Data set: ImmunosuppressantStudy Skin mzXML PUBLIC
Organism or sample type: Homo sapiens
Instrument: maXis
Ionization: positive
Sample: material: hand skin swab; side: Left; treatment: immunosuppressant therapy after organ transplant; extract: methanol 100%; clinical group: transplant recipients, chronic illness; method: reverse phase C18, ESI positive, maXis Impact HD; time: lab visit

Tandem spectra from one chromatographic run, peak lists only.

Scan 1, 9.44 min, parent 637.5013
[107.085,3],[121.100,2],[165.131,2],[183.101,3],[195.969,2],[275.170,3],[282.249,3],[283.264,4],[309.278,2],[310.284,3],[311.296,2],[357.204,2],[635.481,3],[637.503,100]

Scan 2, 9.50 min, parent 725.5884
[227.197,3],[237.180,3],[270.251,3],[279.157,2],[283.264,6],[284.267,3],[385.239,3],[417.223,6],[453.304,2],[469.291,5],[721.516,3],[722.541,5],[723.560,5],[725.590,100]

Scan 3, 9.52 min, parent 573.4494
[227.199,18],[233.115,100],[234.119,18],[235.132,13],[255.231,13],[261.146,14],[263.161,44],[264.166,11],[283.262,42],[283.310,10],[289.186,6],[291.191,34],[571.428,8],[573.451,54]

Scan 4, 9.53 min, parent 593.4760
[195.963,4],[199.146,3],[221.115,3],[233.152,3],[247.212,3],[249.173,3],[295.196,3],[310.309,6],[327.238,4],[366.084,3],[405.323,3],[411.361,3],[591.459,28],[593.476,100]

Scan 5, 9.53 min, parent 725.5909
[149.095,6],[177.089,6],[189.098,7],[251.127,5],[269.243,15],[270.259,5],[283.262,22],[284.266,9],[285.267,6],[415.280,5],[417.229,11],[469.290,9],[723.573,8],[725.591,100]

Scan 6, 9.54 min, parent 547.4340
[101.067,2],[102.071,1],[107.083,1],[128.066,2],[151.111,2],[159.116,3],[193.113,1],[217.119,4],[263.162,100],[264.165,13],[265.172,2],[309.280,2],[545.381,2],[547.436,9]

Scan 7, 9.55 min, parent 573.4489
[227.202,25],[233.115,61],[234.124,12],[255.231,45],[256.236,21],[261.146,13],[263.131,10],[263.163,59],[269.248,17],[283.264,100],[284.265,19],[291.194,25],[571.428,10],[573.448,49]

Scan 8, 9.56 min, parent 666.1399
[139.112,13],[175.135,12],[233.175,15],[283.262,30],[309.278,28],[383.225,15],[385.232,23],[447.293,12],[563.378,13],[621.419,17],[663.476,23],[663.553,100],[664.274,14],[664.555,75]

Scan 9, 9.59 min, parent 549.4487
[101.072,3],[110.100,3],[153.086,3],[193.012,16],[194.016,4],[211.028,4],[251.113,3],[305.137,20],[306.140,3],[307.141,3],[439.321,3],[547.325,3],[547.367,3],[549.450,100]

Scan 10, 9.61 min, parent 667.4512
[87.047,22],[209.119,26],[283.260,29],[284.267,22],[294.186,15],[309.282,19],[311.300,16],[385.237,100],[447.294,22],[458.292,19],[505.334,16],[664.556,43],[665.554,44],[667.448,58]

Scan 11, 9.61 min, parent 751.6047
[141.127,6],[149.098,10],[167.040,6],[262.251,6],[281.247,8],[296.264,6],[310.281,10],[401.208,6],[445.296,7],[469.293,8],[497.358,8],[748.567,10],[749.575,17],[751.605,100]

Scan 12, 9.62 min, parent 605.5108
[195.099,3],[233.067,3],[263.160,19],[264.162,4],[281.250,4],[283.252,4],[283.271,4],[284.263,4],[347.219,52],[348.223,15],[603.416,7],[603.459,14],[603.736,5],[605.510,100]

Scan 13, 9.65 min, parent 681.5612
[241.215,3],[255.229,6],[269.247,4],[271.255,2],[283.262,6],[284.269,2],[309.278,2],[344.227,2],[399.216,2],[401.223,4],[554.392,2],[679.454,4],[679.545,4],[681.563,100]

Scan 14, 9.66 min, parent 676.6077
[241.212,4],[255.230,46],[256.236,7],[269.248,25],[270.251,5],[283.262,100],[284.266,16],[297.277,16],[309.274,6],[335.179,4],[390.234,6],[605.464,4],[673.496,28],[674.504,15]

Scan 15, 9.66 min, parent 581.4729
[109.102,2],[123.080,3],[133.101,2],[163.003,2],[177.085,3],[179.065,2],[203.181,3],[214.202,3],[219.052,3],[258.256,2],[259.249,3],[327.222,3],[579.459,4],[581.474,100]

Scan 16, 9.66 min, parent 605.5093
[106.075,5],[177.170,4],[253.217,6],[261.145,11],[262.146,12],[263.159,14],[267.262,5],[281.246,6],[347.218,10],[602.482,4],[603.411,17],[603.455,11],[603.733,5],[605.508,100]

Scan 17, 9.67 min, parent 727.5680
[123.039,3],[207.140,5],[255.234,4],[256.235,4],[277.142,3],[345.206,3],[389.199,3],[402.234,4],[417.221,7],[431.276,3],[445.265,4],[724.596,3],[725.566,7],[727.568,100]

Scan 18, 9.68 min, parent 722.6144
[101.069,4],[151.111,3],[181.086,4],[227.200,31],[241.217,6],[255.231,100],[256.235,13],[269.249,5],[283.262,53],[284.266,12],[719.518,4],[719.567,9],[720.546,7],[722.611,7]

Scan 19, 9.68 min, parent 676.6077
[149.064,9],[227.204,11],[255.230,70],[256.236,12],[269.248,21],[283.263,100],[284.265,24],[297.278,25],[311.292,13],[334.170,10],[335.177,9],[363.217,11],[673.501,15],[674.509,22]

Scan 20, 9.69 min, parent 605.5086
[195.970,6],[211.089,6],[248.249,5],[253.216,5],[261.143,6],[263.161,12],[281.250,7],[285.280,5],[295.260,6],[319.198,4],[351.228,5],[603.414,12],[603.476,8],[605.510,100]

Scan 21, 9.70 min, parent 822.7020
[89.060,3],[177.111,5],[241.216,3],[255.230,11],[256.233,3],[269.247,12],[281.246,4],[283.263,100],[284.267,19],[297.280,7],[298.277,4],[307.265,4],[311.293,12],[822.703,7]

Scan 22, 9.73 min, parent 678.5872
[225.146,3],[227.200,22],[228.202,5],[241.213,5],[255.232,100],[256.234,16],[257.239,3],[269.248,4],[283.263,66],[284.267,11],[363.212,7],[675.514,8],[676.510,12],[678.582,6]

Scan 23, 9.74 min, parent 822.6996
[225.044,9],[241.217,7],[255.232,32],[269.245,7],[281.244,6],[283.262,100],[284.266,33],[299.258,6],[311.292,23],[312.297,6],[513.318,6],[819.907,6],[820.579,9],[822.702,8]

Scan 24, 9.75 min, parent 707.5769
[121.103,7],[209.115,9],[267.162,8],[281.246,14],[282.248,7],[283.258,11],[309.281,19],[310.282,9],[311.293,8],[361.239,7],[687.132,9],[704.609,7],[705.542,9],[707.579,100]

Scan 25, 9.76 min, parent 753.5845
[133.086,6],[145.089,3],[220.215,4],[255.226,5],[353.247,5],[361.230,4],[389.239,3],[401.228,4],[445.296,3],[469.293,5],[617.509,4],[750.585,5],[751.568,11],[753.585,100]

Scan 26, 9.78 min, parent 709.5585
[109.099,4],[135.114,3],[281.247,3],[282.251,3],[310.281,4],[401.231,5],[427.248,6],[429.266,3],[587.463,3],[705.812,6],[706.513,6],[707.456,4],[707.580,53],[709.558,100]

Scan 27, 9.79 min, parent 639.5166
[87.044,2],[233.074,2],[255.232,2],[256.234,4],[257.238,2],[281.245,1],[283.264,3],[284.270,2],[309.277,1],[311.293,1],[329.213,1],[485.390,2],[637.536,34],[639.515,100]

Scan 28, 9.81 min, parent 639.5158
[181.085,1],[233.080,1],[255.228,2],[256.233,2],[257.241,1],[283.263,2],[284.268,1],[285.260,1],[297.157,1],[309.277,3],[311.293,1],[327.194,1],[637.535,40],[639.516,100]

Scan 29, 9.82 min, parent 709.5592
[111.080,2],[279.162,3],[282.245,3],[283.253,2],[371.233,2],[399.212,2],[401.230,7],[455.279,2],[643.523,5],[706.540,2],[707.131,2],[707.445,3],[707.577,44],[709.558,100]

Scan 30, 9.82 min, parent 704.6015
[107.085,5],[121.102,5],[135.116,5],[219.211,8],[253.214,15],[267.228,5],[281.246,100],[282.250,15],[309.278,8],[361.236,7],[377.229,5],[391.242,8],[701.530,9],[702.537,5]

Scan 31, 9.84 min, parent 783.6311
[177.110,4],[227.200,6],[255.230,25],[256.236,6],[269.246,19],[270.247,8],[283.264,24],[284.264,13],[309.277,5],[409.269,5],[505.338,4],[528.354,4],[781.606,10],[783.632,100]

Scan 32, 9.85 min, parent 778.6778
[227.200,6],[255.232,22],[269.247,29],[270.250,6],[283.263,100],[284.266,14],[285.272,4],[297.277,4],[311.295,8],[312.294,5],[447.294,3],[775.588,4],[776.583,3],[778.667,6]

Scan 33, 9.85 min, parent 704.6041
[151.113,13],[219.210,16],[267.152,13],[281.247,100],[282.253,17],[295.261,15],[309.276,12],[361.237,22],[362.238,15],[389.232,14],[391.246,26],[475.318,12],[701.530,48],[702.532,51]

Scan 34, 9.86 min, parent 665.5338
[87.046,3],[167.111,3],[281.250,5],[283.231,3],[283.268,6],[309.281,10],[310.282,4],[311.282,3],[319.220,3],[493.249,3],[644.098,3],[663.463,3],[663.554,52],[665.533,100]

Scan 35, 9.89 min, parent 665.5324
[59.051,1],[163.077,1],[248.205,1],[281.243,1],[282.253,2],[283.263,4],[309.279,6],[310.281,2],[351.169,1],[383.225,1],[642.703,1],[663.391,1],[663.552,42],[665.531,100]

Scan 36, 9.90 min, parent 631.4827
[177.085,4],[209.078,48],[210.077,5],[255.232,5],[281.249,4],[283.266,11],[305.171,4],[317.175,4],[319.189,8],[346.201,4],[347.219,100],[348.221,24],[349.223,6],[629.496,7]

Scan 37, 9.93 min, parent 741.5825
[101.071,6],[124.090,3],[179.100,3],[255.230,8],[257.237,4],[417.221,4],[429.261,5],[431.277,6],[459.268,5],[617.114,3],[670.688,4],[739.493,5],[739.602,30],[741.584,100]

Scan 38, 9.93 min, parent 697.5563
[208.105,7],[246.282,7],[283.263,18],[361.238,13],[383.224,7],[385.235,14],[387.221,10],[389.242,15],[415.281,15],[499.312,9],[612.147,7],[694.440,8],[695.571,18],[697.558,100]

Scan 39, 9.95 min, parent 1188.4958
[89.062,12],[119.052,23],[133.085,31],[145.068,10],[147.048,25],[163.080,20],[177.113,18],[200.951,12],[207.104,30],[239.097,14],[251.131,21],[1185.514,14],[1185.986,19],[1188.492,100]

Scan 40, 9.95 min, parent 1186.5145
[89.063,38],[121.032,31],[133.086,73],[147.048,53],[163.081,49],[177.111,100],[187.115,34],[189.094,76],[207.105,61],[225.044,40],[226.954,42],[233.119,51],[251.130,54],[295.105,32]
